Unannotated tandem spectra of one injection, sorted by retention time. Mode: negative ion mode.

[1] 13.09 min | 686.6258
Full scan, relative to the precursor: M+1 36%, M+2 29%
59.6095:28.52; 60.7290:47.22; 61.8913:22.78; 63.2329:23.44; 108.1985:22.24; 131.4478:23.75; 147.0246:24.74; 217.0240:100.00; 217.4946:30.08

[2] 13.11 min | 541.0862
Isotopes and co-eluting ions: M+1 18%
61.0080:9.67; 64.0706:4.44; 195.0233:9.70; 213.0141:78.08; 257.0046:9.92; 302.2451:8.92; 497.0958:100.00; 538.5135:4.96

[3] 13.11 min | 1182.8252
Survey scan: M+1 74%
118.5585:58.89; 197.1292:100.00; 209.6542:61.67; 790.5090:67.38

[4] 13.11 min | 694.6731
61.0123:56.93; 302.1908:100.00; 424.1437:28.76; 628.5403:29.47

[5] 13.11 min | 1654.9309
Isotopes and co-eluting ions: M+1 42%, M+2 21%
121.4867:17.91; 210.4146:16.81; 277.9633:17.69; 279.2334:100.00; 280.2371:22.34; 300.0880:17.76; 302.2383:57.91; 376.5777:19.25; 553.3669:17.08; 709.4720:22.75; 1518.9089:21.19

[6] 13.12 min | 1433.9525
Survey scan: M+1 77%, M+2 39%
111.8793:8.89; 152.9951:36.30; 265.2173:31.79; 279.2323:100.00; 302.2381:28.61; 466.1022:9.37; 709.4504:11.14

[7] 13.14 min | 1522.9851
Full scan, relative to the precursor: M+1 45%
120.2490:10.36; 131.3630:9.69; 152.9949:60.11; 165.3885:12.24; 279.2331:100.00; 280.2365:37.48; 302.1894:36.50; 305.2481:19.78; 403.2743:9.95; 415.2244:17.14; 712.8818:14.29; 1148.2096:11.33

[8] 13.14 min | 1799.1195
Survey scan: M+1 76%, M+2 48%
132.5127:59.52; 169.4512:55.91; 197.3616:61.33; 213.7719:68.51; 255.2277:54.74; 355.3348:72.80; 1799.1133:100.00

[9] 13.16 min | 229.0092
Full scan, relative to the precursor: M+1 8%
229.0091:100.00

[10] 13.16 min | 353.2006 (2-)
60.7616:2.55; 85.7136:2.87; 87.4934:2.73; 96.9589:34.23; 116.4276:2.53; 185.3444:2.73; 216.4641:10.60; 264.6909:2.58; 266.9858:4.42; 312.9915:7.82; 332.9831:3.72; 353.2005:100.00

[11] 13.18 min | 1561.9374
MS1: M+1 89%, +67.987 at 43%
108.8537:7.18; 129.4158:7.38; 130.5336:6.72; 152.9952:25.10; 170.6753:6.25; 173.5392:7.18; 254.9444:10.19; 279.2326:100.00; 303.2343:10.74; 415.2258:9.53; 709.3673:8.48; 853.4448:8.91; 1217.9438:7.50; 1493.9346:16.15

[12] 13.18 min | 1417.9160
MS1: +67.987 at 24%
152.9946:41.58; 222.1958:8.85; 253.2174:100.00; 279.2323:76.95; 282.9783:9.33; 389.2082:9.78; 590.2099:9.87; 708.7106:13.90; 1051.0989:9.61; 1374.1464:10.55; 1417.9181:17.22

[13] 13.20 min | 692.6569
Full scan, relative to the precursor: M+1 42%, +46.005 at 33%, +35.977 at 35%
61.0093:66.31; 61.0124:70.85; 78.0413:38.50; 83.0528:38.96; 113.9373:45.61; 234.1357:38.72; 302.2428:100.00; 410.3836:45.53

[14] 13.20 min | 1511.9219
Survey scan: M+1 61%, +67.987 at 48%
123.8055:5.08; 135.4327:5.14; 152.9949:23.36; 253.2171:33.45; 265.3813:5.68; 279.2327:100.00; 415.2255:13.37; 440.7367:5.02; 593.2970:4.69; 709.7201:8.56; 827.4158:10.97; 853.4354:11.30; 1443.9153:15.00

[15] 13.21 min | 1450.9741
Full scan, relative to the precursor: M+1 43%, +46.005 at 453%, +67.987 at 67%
104.9310:6.63; 108.8908:5.57; 152.9949:46.92; 153.9989:7.14; 247.8690:5.90; 279.2329:100.00; 280.2368:60.89; 281.2389:15.38; 302.1863:11.41; 372.6677:7.12; 415.2254:10.17; 416.2272:7.18; 709.6826:11.13; 1043.9310:7.22

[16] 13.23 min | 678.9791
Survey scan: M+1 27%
61.0099:5.04; 61.0132:8.54; 74.8740:3.66; 166.9918:100.00; 302.1888:11.77; 306.9477:3.91; 314.9860:16.13; 376.6988:3.84; 678.9815:12.78

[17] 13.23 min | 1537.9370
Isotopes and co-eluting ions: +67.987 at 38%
152.9947:20.78; 207.2080:3.68; 248.5251:4.03; 279.2332:100.00; 415.2258:13.29; 637.4794:4.24; 710.7225:7.23; 853.4384:11.95; 1359.9598:4.11; 1469.9250:14.84

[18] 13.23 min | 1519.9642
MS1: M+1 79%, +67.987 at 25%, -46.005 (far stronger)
106.6350:10.39; 127.5121:9.40; 146.4163:10.13; 152.9954:26.17; 189.0251:12.21; 279.2326:100.00; 280.2391:15.27; 302.1883:30.10; 415.2240:17.48; 521.7853:11.71; 710.7772:16.05; 1110.0220:14.14

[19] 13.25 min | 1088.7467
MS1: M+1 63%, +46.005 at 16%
121.0619:34.64; 143.1181:68.21; 155.0820:71.09; 186.1234:40.41; 197.1292:100.00; 232.7384:34.52; 256.2045:40.16; 831.7695:42.26; 1088.7423:49.19

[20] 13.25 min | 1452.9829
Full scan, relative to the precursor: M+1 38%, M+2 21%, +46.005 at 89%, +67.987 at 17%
152.9951:55.81; 153.9993:7.73; 154.9997:11.13; 199.9021:3.07; 279.2337:100.00; 279.2677:6.57; 280.2368:90.62; 281.2399:51.51; 282.2424:13.84; 415.2254:10.58; 416.2279:15.81; 417.2322:15.60; 418.2348:4.40; 434.2388:7.24; 435.2450:4.08; 565.5296:3.27; 696.4678:5.98; 697.4651:5.54; 698.4726:4.37; 718.3771:3.97

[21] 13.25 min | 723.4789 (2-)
152.9952:11.08; 279.2335:100.00; 280.2370:7.86; 415.2275:5.33

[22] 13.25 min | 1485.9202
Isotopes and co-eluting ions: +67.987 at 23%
130.9225:3.08; 152.9952:21.61; 279.2336:100.00; 302.1835:5.23; 415.2264:11.98; 869.4207:5.69; 990.3242:3.28; 1250.9744:3.10

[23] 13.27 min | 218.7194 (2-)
61.0106:37.38; 61.0136:14.92; 114.4950:13.77; 132.9899:25.89; 154.9925:21.57; 170.9873:42.11; 173.7965:15.42; 178.9914:59.23; 190.9914:17.04; 198.9811:100.00; 198.9989:60.49

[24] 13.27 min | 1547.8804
152.9949:33.08; 184.4262:27.34; 221.3733:26.64; 279.2326:100.00; 304.8918:82.03; 342.9066:48.10; 360.9180:61.13; 449.4987:23.44; 623.1497:98.88; 624.1470:51.46; 715.1992:28.42; 813.9495:25.42

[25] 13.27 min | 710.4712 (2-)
107.6795:3.72; 147.5532:3.66; 152.9950:13.02; 153.7441:3.88; 157.3520:3.85; 178.9770:3.42; 218.8338:8.15; 253.2179:29.91; 279.2328:100.00; 280.2369:8.12; 364.6893:4.05; 389.2118:4.25; 415.2256:5.45

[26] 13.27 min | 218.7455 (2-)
52.7142:20.03; 54.8529:21.01; 81.2311:20.58; 102.2468:16.23; 104.9948:32.25; 106.4117:23.52; 113.2151:21.59; 125.5733:24.31; 142.9909:23.49; 154.9916:23.42; 170.9861:46.12; 178.9919:51.61; 190.9925:25.48; 198.9811:98.07; 198.9986:100.00

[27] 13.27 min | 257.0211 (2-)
56.0987:8.31; 60.6854:13.59; 61.6522:9.16; 61.7163:9.84; 64.1324:10.01; 88.5280:8.88; 92.9949:9.33; 99.3071:8.81; 170.9867:8.33; 213.0141:100.00; 216.9895:25.61; 217.9352:23.10; 228.9907:10.57; 236.9963:19.29; 257.0215:60.60

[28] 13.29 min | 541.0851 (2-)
53.8396:5.43; 61.0076:8.93; 61.0105:6.00; 101.7718:4.38; 129.1604:5.11; 159.7465:4.75; 195.0238:8.64; 208.6265:4.88; 213.0141:78.66; 250.9858:4.86; 302.2249:27.00; 448.3434:5.59; 497.0965:100.00

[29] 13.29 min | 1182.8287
95.8822:11.35; 112.0037:11.90; 186.2215:12.08; 197.1285:17.02; 302.2140:100.00; 389.4723:13.76; 709.0746:21.40; 1078.5569:12.87

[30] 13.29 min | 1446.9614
152.9949:35.35; 253.2163:3.88; 279.2329:100.00; 280.2360:4.76; 415.2253:21.67; 433.2360:6.14; 695.4660:10.85

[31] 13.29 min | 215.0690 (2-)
52.7495:15.46; 55.8164:21.51; 59.1715:15.55; 59.3388:20.98; 128.9949:32.41; 130.3928:17.58; 138.1998:18.44; 140.3704:17.48; 166.9915:82.51; 167.3277:19.10; 173.7596:17.03; 174.9997:18.28; 182.8604:25.78; 194.9866:100.00; 195.0047:29.82; 196.1262:19.27; 204.5272:18.31; 218.9128:27.83; 218.9331:29.95

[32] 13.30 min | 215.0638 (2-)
53.1313:17.49; 59.5903:16.58; 60.6526:18.95; 80.8276:15.30; 83.4161:14.95; 89.8695:14.48; 128.9950:30.25; 131.4250:14.23; 157.4342:15.84; 166.9920:59.02; 174.6153:15.53; 174.9992:22.09; 182.8607:26.04; 194.9873:100.00; 195.0054:24.41; 218.9066:37.67

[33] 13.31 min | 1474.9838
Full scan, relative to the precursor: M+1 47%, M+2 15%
152.9950:41.21; 279.2330:100.00; 280.2363:24.38; 305.2487:18.46; 306.2523:5.30; 415.2255:18.57; 416.2298:5.84; 433.2366:6.49; 695.4643:3.18; 721.4802:3.00

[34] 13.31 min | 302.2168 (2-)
55.3882:48.39; 56.2519:59.92; 61.0092:100.00; 61.0122:74.05; 76.1979:54.17; 95.2842:52.74; 108.5222:57.75; 167.7004:60.34; 216.9884:67.19; 249.8043:59.23; 282.9812:95.94

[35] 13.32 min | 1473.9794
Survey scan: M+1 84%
152.9950:39.14; 217.0183:5.15; 279.2330:100.00; 280.2354:4.61; 305.2484:17.98; 415.2258:20.58; 433.2365:6.35; 695.4648:6.05; 721.4807:5.28

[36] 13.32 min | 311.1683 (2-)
60.7208:2.29; 92.4937:1.08; 94.5496:1.00; 101.2940:1.12; 130.9236:0.96; 133.6986:1.11; 175.1938:0.97; 183.0112:9.23; 184.0191:1.84; 216.0085:1.28; 217.1350:1.81; 217.1577:3.37; 250.9940:1.90; 270.9994:1.61; 290.9854:6.63; 302.2036:1.63; 311.1688:100.00

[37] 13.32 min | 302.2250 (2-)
51.2965:28.15; 55.2946:24.44; 55.5155:25.73; 60.7195:40.33; 61.6206:28.78; 69.9276:27.47; 89.3431:26.00; 95.5964:24.88; 123.2742:28.47; 140.7170:36.65; 147.0208:26.03; 156.2231:27.71; 167.1808:26.32; 216.9894:35.67; 217.1495:100.00; 256.0249:35.99; 282.9781:42.70

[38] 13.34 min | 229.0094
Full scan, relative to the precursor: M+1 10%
229.0095:100.00

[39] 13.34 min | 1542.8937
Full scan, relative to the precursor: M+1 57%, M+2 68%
143.4436:22.22; 216.4890:100.00; 279.2345:50.88; 355.9182:46.39; 1083.7970:29.61; 1255.0344:29.42; 1374.1830:35.86

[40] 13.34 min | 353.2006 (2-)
60.7593:4.33; 62.2947:3.50; 96.0659:2.93; 96.9589:34.42; 115.9865:2.99; 158.8162:2.97; 216.4624:10.18; 243.2925:3.48; 266.9856:6.20; 292.9841:4.17; 332.9938:6.95; 353.2006:100.00

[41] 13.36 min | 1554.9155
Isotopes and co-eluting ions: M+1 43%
108.2542:6.79; 152.9954:18.88; 243.0908:7.27; 254.6454:8.69; 279.2328:100.00; 280.2359:11.15; 302.2379:20.84; 313.7580:7.23; 359.1525:8.51; 386.6187:8.22; 610.5464:10.17; 709.7107:13.20; 839.4383:8.11; 1336.0022:9.43; 1469.9218:10.60

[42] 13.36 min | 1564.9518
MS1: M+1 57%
113.6032:8.17; 124.0556:7.18; 152.9947:22.62; 209.0456:7.88; 220.5883:7.43; 239.2898:7.62; 246.2217:7.35; 279.2328:100.00; 280.2367:23.06; 302.1872:18.13; 305.2484:16.69; 712.3051:17.16; 1496.9758:11.87

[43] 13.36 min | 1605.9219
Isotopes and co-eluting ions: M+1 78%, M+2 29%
134.5158:8.91; 139.0798:7.71; 152.9950:17.41; 164.0240:7.26; 279.2332:100.00; 302.1909:33.37; 415.2316:7.06; 712.3704:9.12; 853.4440:10.81; 1123.2072:8.30; 1296.7001:8.88; 1469.9440:10.53

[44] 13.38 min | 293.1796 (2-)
96.9590:54.49; 193.1596:4.31; 229.0281:1.76; 249.1856:1.95; 252.9897:1.98; 272.9965:2.81; 293.1794:100.00

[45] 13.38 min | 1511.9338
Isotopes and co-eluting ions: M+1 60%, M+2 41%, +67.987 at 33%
152.9951:29.10; 279.2327:100.00; 415.2264:17.15; 457.7249:7.61; 680.0011:9.28; 693.7042:8.23; 709.4870:12.35; 776.3531:7.65

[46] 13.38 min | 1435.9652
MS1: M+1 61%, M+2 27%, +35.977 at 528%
117.8860:3.33; 152.9950:36.35; 203.0896:3.31; 240.0309:3.15; 267.2320:22.80; 279.2330:100.00; 415.2247:14.04; 433.2325:4.12; 683.4701:4.87; 695.4630:4.96; 710.8926:4.39; 1087.7681:4.11; 1186.1014:3.87; 1335.7699:3.48

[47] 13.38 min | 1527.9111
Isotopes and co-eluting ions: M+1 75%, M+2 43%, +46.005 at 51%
152.9949:26.17; 216.6344:23.73; 216.6595:23.16; 279.2333:100.00; 366.5626:9.95; 415.2242:13.39; 853.4403:15.45; 1048.0054:11.08; 1267.3687:9.73; 1457.2750:10.25

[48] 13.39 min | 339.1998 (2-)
53.4403:1.13; 55.5932:1.17; 60.7495:2.28; 67.0136:1.09; 76.5167:1.04; 86.2586:1.19; 173.9165:1.13; 183.0114:9.77; 187.1833:1.11; 216.6255:2.53; 216.6495:3.14; 224.4564:1.25; 278.9853:2.44; 290.9868:2.70; 298.9925:2.96; 318.9852:3.70; 339.2001:100.00

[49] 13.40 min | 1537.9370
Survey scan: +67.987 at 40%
152.9950:20.90; 254.9437:4.27; 279.2329:100.00; 415.2272:9.20; 853.4427:13.12; 1469.9506:14.10

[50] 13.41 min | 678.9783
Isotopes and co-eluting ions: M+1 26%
61.0113:11.54; 166.9918:100.00; 314.9860:16.42; 441.4900:4.45; 456.4031:4.21; 678.9787:15.31

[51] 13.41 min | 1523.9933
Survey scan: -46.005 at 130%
106.3333:7.67; 152.9951:40.48; 161.2735:7.26; 165.0616:6.48; 181.8761:7.75; 205.4341:6.49; 208.9927:6.33; 279.2331:100.00; 280.2393:14.05; 302.2402:13.02; 305.2495:7.35; 307.2631:13.81; 415.2258:14.69; 474.1103:7.19; 699.0742:6.70; 706.1878:8.00; 710.9992:8.44

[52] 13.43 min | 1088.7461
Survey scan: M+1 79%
143.1183:69.87; 155.0812:69.09; 186.1243:50.24; 197.1290:100.00; 256.2039:45.39; 302.1894:56.74; 615.3057:30.44; 828.6776:33.37; 871.5923:32.64; 1088.7463:49.41

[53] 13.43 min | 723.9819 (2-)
152.9950:13.05; 279.2329:100.00; 280.2364:13.87; 415.2243:6.45

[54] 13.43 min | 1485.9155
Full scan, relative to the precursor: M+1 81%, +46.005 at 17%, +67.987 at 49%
152.9948:20.83; 279.2331:100.00; 289.1825:3.64; 302.1844:8.64; 415.2252:8.84; 869.4177:6.34; 1373.7946:4.50

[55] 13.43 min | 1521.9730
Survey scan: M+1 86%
105.2102:5.66; 105.3342:5.85; 115.1956:5.94; 119.8685:5.88; 146.1180:5.62; 152.9954:35.08; 167.9362:5.90; 264.3577:6.18; 279.2329:100.00; 281.2489:12.21; 305.2487:15.88; 415.2266:8.04; 487.2652:7.54; 1521.9802:14.56

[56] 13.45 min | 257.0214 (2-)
55.5573:8.20; 61.0102:21.63; 118.5568:7.90; 151.5528:9.11; 197.8073:8.59; 200.4619:9.12; 213.0138:100.00; 216.9896:28.88; 217.0100:9.32; 219.8454:22.41; 220.8441:13.55; 221.8424:71.00; 228.9886:18.42; 236.9956:17.71; 239.1631:9.11

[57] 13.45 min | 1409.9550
114.0396:14.76; 152.9955:55.52; 161.8242:15.21; 241.2163:27.66; 279.2328:100.00; 404.1225:14.89; 415.2259:15.71; 572.8782:15.61; 1023.4753:15.59; 1062.0505:19.76

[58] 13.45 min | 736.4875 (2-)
113.5304:4.35; 113.6472:3.59; 143.1614:3.87; 152.9951:12.15; 155.7471:3.86; 194.1018:3.44; 279.2335:100.00; 280.2379:9.47; 281.2489:8.43; 302.1829:5.68; 305.2143:4.95; 305.2487:24.19; 344.3488:3.95; 397.1991:4.50; 415.2261:6.02; 497.6902:4.76; 713.2697:6.96; 754.9046:4.07; 1369.1522:4.35

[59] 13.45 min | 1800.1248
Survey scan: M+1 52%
127.4253:49.71; 214.8960:57.62; 240.2238:56.25; 258.5023:55.08; 310.5085:58.06; 709.9846:100.00

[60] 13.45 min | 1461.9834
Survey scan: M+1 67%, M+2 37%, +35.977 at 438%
152.9950:38.99; 253.2187:11.52; 279.2337:100.00; 293.2503:13.12; 352.4236:8.60; 392.7542:7.45; 415.2243:18.14; 514.8378:8.86; 709.9792:11.68; 729.5693:7.20

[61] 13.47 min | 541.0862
51.0413:4.45; 59.0097:3.69; 61.0084:9.31; 106.0072:3.99; 115.8634:4.66; 195.0228:6.85; 213.0140:78.03; 302.2376:11.05; 497.0950:100.00

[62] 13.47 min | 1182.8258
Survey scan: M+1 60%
168.9419:87.74; 187.1842:83.64; 291.7806:77.39; 388.1244:79.74; 777.9720:86.87; 1182.8130:100.00

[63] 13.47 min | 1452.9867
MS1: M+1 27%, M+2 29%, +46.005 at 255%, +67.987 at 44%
108.8616:9.10; 109.0954:10.02; 152.9951:62.30; 279.2332:100.00; 280.2358:68.85; 281.2445:27.49; 282.2476:10.85; 314.3049:11.07; 417.2379:14.97; 710.9324:13.26; 971.3127:10.66

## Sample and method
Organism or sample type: Mus musculus
Mass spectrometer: Thermo Q Exactive HF-X Orbitrap
Method: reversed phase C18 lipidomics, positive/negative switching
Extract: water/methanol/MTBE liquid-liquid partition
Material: liver
Strain: C57BL/6J
Genotype: wild type
This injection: experimental factor(s): p53 +/+
Title: p53 K316P mutation results in increased liver triglyceride levels and increased rates of de novo lipogenesis.
